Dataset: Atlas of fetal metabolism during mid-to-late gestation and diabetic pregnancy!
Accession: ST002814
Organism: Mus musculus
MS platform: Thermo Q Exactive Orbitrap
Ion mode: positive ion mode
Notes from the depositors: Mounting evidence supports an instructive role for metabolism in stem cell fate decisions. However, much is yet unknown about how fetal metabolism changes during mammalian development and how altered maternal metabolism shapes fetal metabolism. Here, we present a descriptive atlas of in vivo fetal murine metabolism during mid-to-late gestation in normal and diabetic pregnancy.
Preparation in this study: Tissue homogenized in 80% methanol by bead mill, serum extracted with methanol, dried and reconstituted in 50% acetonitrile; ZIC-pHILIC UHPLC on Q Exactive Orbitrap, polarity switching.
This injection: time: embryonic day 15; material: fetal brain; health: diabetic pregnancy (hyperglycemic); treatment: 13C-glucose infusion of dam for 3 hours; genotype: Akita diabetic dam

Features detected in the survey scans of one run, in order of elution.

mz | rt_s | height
189.106 | 409 | 4.5e4
313.122 | 409 | 4.5e4
221.041 | 409 | 4.3e4
228.122 | 409 | 4.1e4
441.153 | 409 | 3.6e4
423.180 | 409 | 3.5e4
487.277 | 409 | 3.4e4
300.128 | 409 | 3.4e4
236.072 | 409 | 2.9e4
138.599 | 409 | 2.8e4
128.070 | 409 | 2.4e4
212.129 | 412 | 2.2e5
294.117 | 412 | 2.1e5
360.148 | 412 | 2.1e5
477.209 | 412 | 1.7e5
212.105 | 412 | 1.6e5
120.074 | 412 | 1.5e5
219.046 | 412 | 1.4e5
120.071 | 412 | 1.4e5
120.083 | 412 | 1.3e5
233.062 | 412 | 1.1e5
162.076 | 412 | 9.3e4
401.212 | 412 | 8.5e4
231.096 | 412 | 6.7e4
300.137 | 412 | 6.6e4
302.133 | 412 | 6.6e4
84.045 | 412 | 6.3e4
483.229 | 412 | 5.6e4
212.136 | 412 | 5.4e4
228.107 | 412 | 5.2e4
266.107 | 412 | 5.0e4
212.078 | 412 | 4.8e4
183.096 | 412 | 3.9e4
373.206 | 412 | 3.8e4
208.063 | 412 | 3.4e4
330.138 | 412 | 3.4e4
311.107 | 412 | 2.4e4
193.133 | 412 | 2.2e4
212.103 | 415 | 1.2e5
120.046 | 415 | 1.1e5
